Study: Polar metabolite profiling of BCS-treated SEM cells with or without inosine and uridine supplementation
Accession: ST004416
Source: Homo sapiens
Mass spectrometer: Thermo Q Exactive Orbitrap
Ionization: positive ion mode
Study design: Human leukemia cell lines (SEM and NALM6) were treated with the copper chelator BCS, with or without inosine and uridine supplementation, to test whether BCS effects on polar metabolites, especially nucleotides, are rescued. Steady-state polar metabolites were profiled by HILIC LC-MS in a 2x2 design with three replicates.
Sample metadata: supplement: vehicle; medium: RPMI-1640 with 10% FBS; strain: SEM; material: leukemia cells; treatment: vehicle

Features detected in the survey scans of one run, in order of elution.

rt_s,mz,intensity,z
393,213.123,3.4e5,-
393,240.107,2.9e5,-
393,354.336,2.0e5,-
393,157.049,1.6e5,-
393,150.076,1.5e5,-
393,283.175,1.2e5,-
393,838.627,1.2e5,-
393,295.085,1.1e5,-
393,155.107,8.7e4,-
395,247.128,7.2e5,-
395,329.047,6.0e5,-
395,418.960,5.5e5,-
395,119.085,2.7e5,-
395,112.076,1.8e5,-
395,768.550,1.3e5,-
395,246.061,1.2e5,-
395,157.097,1.1e5,-
395,345.021,9.4e4,-
396,400.305,1.3e5,-
396,747.571,1.3e5,-
396,201.087,1.1e5,-
397,371.315,1.2e5,-
397,836.613,9.0e4,-
398,148.097,4.3e5,-
398,252.071,2.6e5,-
398,251.185,2.4e5,-
398,358.367,1.4e5,-
399,277.089,3.5e5,-
399,274.092,1.4e5,-
399,280.162,1.2e5,-
400,257.026,1.0e6,-
400,366.139,2.8e5,-
400,345.080,2.0e5,-
400,172.141,1.3e5,-
400,160.097,1.2e5,-
400,318.079,9.9e4,-
400,315.174,9.6e4,-
402,227.102,3.1e5,-
402,810.132,2.9e5,-
402,158.081,1.3e5,-
402,279.118,1.1e5,-
402,277.199,9.6e4,-
403,385.073,1.6e5,-
403,472.240,1.3e5,-
403,170.081,9.1e4,-
404,149.027,4.8e5,-
404,171.064,1.9e5,-
404,372.140,1.4e5,-
404,391.086,1.1e5,-
404,272.076,9.5e4,-
405,154.043,3.8e5,-
405,163.075,1.7e5,-
405,174.063,1.5e5,-
405,379.086,1.4e5,-
405,428.384,1.1e5,-
405,150.112,1.0e5,-
405,74.024,1.0e5,-
406,186.076,3.4e5,-
406,311.108,2.2e5,-
406,130.086,2.2e5,-
406,151.096,1.9e5,-
406,140.071,1.5e5,-
406,281.106,1.2e5,-
406,83.085,1.1e5,-
406,406.131,9.7e4,-
407,235.092,4.0e5,-
407,89.034,2.1e5,-
407,344.090,2.0e5,-
407,149.060,1.5e5,-
407,251.076,1.4e5,-
407,225.048,1.3e5,-
407,144.138,1.3e5,-
407,125.071,1.3e5,-
407,362.120,1.2e5,-
407,123.040,1.2e5,-
407,384.295,1.1e5,-
409,203.103,4.8e5,-
409,270.102,2.7e5,-
409,431.079,1.3e5,-
409,188.128,7.9e4,-
410,248.076,4.0e5,-
410,365.107,1.7e5,-
410,428.130,1.3e5,-
410,202.180,1.1e5,-
411,275.073,7.5e5,-
411,810.599,4.0e5,1
411,285.013,2.5e5,-
411,413.061,2.4e5,-
411,327.007,2.3e5,-
411,211.169,1.9e5,-
411,193.159,1.7e5,-
411,706.537,1.4e5,-
411,340.987,1.3e5,-
411,813.618,1.3e5,-
411,213.160,8.8e4,-
412,232.081,9.0e5,-
412,167.045,4.4e5,-
412,366.115,3.9e5,-
412,98.984,3.8e5,-
412,155.045,2.1e5,-
412,438.158,1.9e5,-
412,333.061,1.7e5,-
412,441.057,1.3e5,-
412,216.050,1.2e5,-
412,420.319,1.2e5,-
412,174.128,1.2e5,-
413,280.102,9.1e5,-
413,173.021,5.9e5,-
413,137.035,2.6e5,-
413,733.556,2.3e5,-
413,156.065,2.0e5,-
413,362.107,1.8e5,-
413,196.060,1.4e5,-
413,147.080,1.3e5,-
413,744.589,1.2e5,-
413,290.268,1.2e5,-
413,273.000,1.1e5,-
413,565.055,1.1e5,-
413,502.243,1.0e5,-
413,127.039,9.5e4,-
414,303.049,5.7e5,-
414,438.100,5.2e5,-
414,300.994,5.0e5,-
414,305.001,4.0e5,-
414,746.604,2.9e5,-
414,216.086,2.9e5,-
414,734.567,2.9e5,-
414,144.065,2.0e5,-
414,784.583,1.9e5,-
414,330.102,1.7e5,-
414,813.682,1.6e5,-
414,192.058,1.5e5,-
414,229.957,1.5e5,-
414,364.123,1.4e5,-
414,266.104,1.4e5,-
414,71.939,1.3e5,-
414,708.488,1.3e5,-
414,105.074,1.3e5,-
414,748.617,1.1e5,-
414,84.509,1.0e5,-
415,294.081,1.0e6,-
415,196.073,5.1e5,-
415,156.072,3.4e5,-
415,174.076,2.4e5,-
415,322.105,1.8e5,-
415,160.060,1.8e5,-
415,209.003,1.7e5,-
415,171.040,1.7e5,-
415,329.086,1.4e5,-
415,133.032,1.3e5,-
415,188.071,1.2e5,-
415,400.125,1.1e5,-
415,570.457,1.1e5,-
417,276.071,6.3e5,-
417,331.044,5.8e5,-
417,173.056,5.5e5,-
417,472.110,2.5e5,-
417,192.041,2.2e5,-
417,258.060,1.9e5,-
417,297.097,1.8e5,-
417,302.052,1.7e5,-
417,138.055,1.5e5,-
417,154.050,1.5e5,-
417,213.016,1.4e5,-
417,138.079,1.3e5,-
418,298.093,8.4e5,-
418,249.060,8.2e5,-
418,231.050,7.2e5,-
418,260.076,4.3e5,-
418,381.150,3.5e5,-
418,217.071,3.1e5,-
418,454.119,3.1e5,-
418,236.150,2.6e5,-
418,201.039,2.5e5,-
418,330.047,1.8e5,-
418,319.023,1.6e5,-
418,322.009,1.6e5,-
418,200.055,1.6e5,-
418,298.112,1.2e5,-
419,271.042,5.4e5,-
419,703.573,3.2e5,1
419,399.087,2.2e5,-
419,282.118,2.1e5,-
419,213.039,2.1e5,-
419,195.061,2.0e5,-
419,221.065,1.6e5,-
419,368.118,1.2e5,-
419,210.080,1.2e5,-
419,498.108,1.2e5,-
420,247.140,5.9e5,-
420,762.592,3.7e5,-
420,190.071,3.6e5,-
420,331.149,1.6e5,-
420,264.107,1.6e5,-
420,284.133,1.4e5,-
420,295.085,1.4e5,-
420,230.175,1.2e5,-
420,195.029,9.5e4,-
421,270.118,2.1e5,-
421,325.092,2.1e5,-
421,500.105,1.8e5,-
421,275.134,1.4e5,-
422,247.092,8.8e5,-
422,326.088,8.8e5,-
422,164.055,8.7e5,-
422,265.103,6.2e5,-
422,185.092,6.1e5,-
422,263.087,5.8e5,-
422,382.078,5.0e5,-
422,353.087,4.8e5,-
422,192.086,4.6e5,-
422,101.071,4.0e5,-
422,206.066,3.3e5,-
422,284.097,3.2e5,-
422,104.034,3.0e5,-
422,392.118,2.8e5,-
422,188.092,2.6e5,-
422,274.103,2.2e5,-
422,187.071,2.0e5,-
422,245.076,1.9e5,-
422,207.061,1.8e5,-
422,233.113,1.7e5,-
422,291.082,1.6e5,-
422,125.071,1.6e5,-
422,178.035,1.5e5,-
422,264.071,1.4e5,-
422,229.082,1.3e5,-
422,189.051,1.1e5,-
422,141.066,1.0e5,-
424,192.059,2.1e5,-
424,160.024,1.6e5,-
425,401.214,2.4e5,-
425,123.092,1.1e5,-
425,358.125,1.1e5,-
425,143.045,1.1e5,-
426,252.144,7.7e5,-
426,359.038,4.6e5,-
426,408.113,1.5e5,-
426,349.090,1.4e5,-
426,150.076,1.4e5,-
426,176.055,1.2e5,-
426,294.116,1.2e5,-
426,156.102,1.1e5,-
426,158.081,1.0e5,-
426,391.086,9.8e4,-
427,397.073,5.4e5,1
427,285.094,3.5e5,-
427,303.068,2.6e5,-
427,192.042,2.1e5,-
427,380.118,2.0e5,-
427,230.066,1.6e5,-
427,316.063,1.5e5,-
427,172.116,1.4e5,-
427,433.330,1.2e5,-
428,238.092,1.7e5,-
428,272.076,9.1e4,-
429,357.081,3.4e5,-
431,187.108,2.5e5,-
431,178.123,1.2e5,-
432,257.076,9.5e5,-
432,166.071,8.4e5,-
432,205.118,3.2e5,-
432,230.006,1.9e5,-
432,237.196,1.1e5,-
432,165.051,1.0e5,-
432,302.243,1.0e5,-
432,188.128,9.5e4,-
433,314.084,2.2e5,-
433,346.124,1.1e5,-
433,563.110,1.1e5,-
433,245.076,1.0e5,-
434,273.058,3.4e5,-
434,245.113,2.2e5,-
434,375.198,2.2e5,-
434,403.084,1.9e5,-
434,216.050,1.2e5,-
434,305.027,9.6e4,-
434,163.112,9.2e4,-
434,401.069,9.0e4,-
434,379.086,8.5e4,-
435,142.050,3.9e5,-
435,178.071,2.9e5,-
435,234.076,2.8e5,-
435,233.026,1.7e5,-
435,335.058,1.6e5,-
435,248.016,1.5e5,-
435,149.060,1.4e5,-
435,213.160,1.1e5,-
435,118.050,9.9e4,-
435,160.097,9.1e4,-
436,265.103,5.3e5,-
436,345.042,2.1e5,-
436,332.146,1.7e5,-
436,336.073,1.3e5,-
436,123.040,1.3e5,-
436,174.088,1.3e5,-
436,750.404,9.7e4,-
438,146.980,5.0e5,-
438,229.199,3.3e5,-
438,313.033,1.3e5,-
438,140.034,1.2e5,-
438,170.081,1.1e5,-
438,310.310,1.0e5,-
438,526.431,9.9e4,-
438,308.078,9.9e4,-
439,291.068,9.7e5,-
439,277.102,2.3e5,-
439,350.326,1.2e5,-
439,814.461,1.0e5,-
439,179.064,1.0e5,-
439,315.174,9.8e4,-
440,124.999,6.4e5,-
440,570.457,1.2e5,-
441,205.086,4.0e5,-
441,198.149,1.7e5,-
441,291.051,1.6e5,-
441,101.071,1.0e5,-
442,258.080,1.4e5,-
442,442.036,1.3e5,-
442,202.180,1.3e5,-
443,150.027,2.1e5,-
443,200.164,1.9e5,-
443,343.043,1.5e5,-
443,371.315,1.5e5,-
444,402.132,4.3e5,-
444,295.211,2.0e5,-
444,708.487,1.6e5,-
444,150.112,1.2e5,-
446,396.394,1.1e5,-
447,98.984,4.2e5,-
447,297.134,2.4e5,-
447,132.054,2.3e5,-
447,136.022,2.3e5,-
447,230.175,1.6e5,-
447,384.295,1.4e5,-
447,125.090,1.3e5,-
448,86.096,4.7e5,-
448,209.153,1.8e5,-
448,152.047,1.6e5,-
448,517.384,1.1e5,-
448,676.061,1.1e5,-
449,84.044,4.5e5,-
449,430.127,2.8e5,-
449,194.117,2.7e5,-
449,276.088,2.2e5,-
450,132.107,9.2e5,-
450,136.112,4.6e5,-
450,294.109,4.3e5,-
450,175.073,3.3e5,-
450,814.629,2.9e5,-
450,311.108,2.7e5,-
450,306.263,2.1e5,-
450,747.608,2.1e5,-
450,164.143,1.7e5,-
451,132.086,8.0e5,-
451,132.056,7.3e5,-
451,86.096,5.4e5,-
451,499.215,5.2e5,-
451,90.091,3.4e5,-
451,343.153,3.0e5,-
452,362.083,9.8e5,-
452,133.074,7.7e5,-
452,284.106,7.6e5,-
452,446.159,7.1e5,-
452,166.062,2.8e5,-
452,123.100,2.7e5,-
452,320.114,2.0e5,-
452,796.619,1.9e5,-
454,411.120,8.2e5,-
454,274.091,6.6e5,-
454,332.095,6.6e5,-
454,292.102,5.5e5,-
454,290.134,5.4e5,-
454,156.077,4.1e5,-
454,71.073,3.9e5,-
454,245.194,3.1e5,-
454,688.112,3.0e5,-
454,115.058,2.4e5,-
454,79.006,2.0e5,-
454,95.060,1.9e5,-
455,293.084,7.2e5,-
455,176.092,4.1e5,-
455,258.087,4.0e5,-
455,458.122,3.3e5,-
455,131.162,3.2e5,-
455,134.117,2.3e5,-
455,79.450,1.8e5,-
455,565.998,1.7e5,-
456,231.097,9.9e5,-
456,258.218,7.9e5,-
456,192.108,7.6e5,-
456,394.134,6.3e5,-
456,132.081,5.7e5,-
456,203.103,5.6e5,-
456,441.131,3.8e5,-
456,112.087,3.6e5,-
456,132.116,3.6e5,-
456,194.085,3.2e5,-
456,170.092,2.8e5,-
456,812.613,2.7e5,-
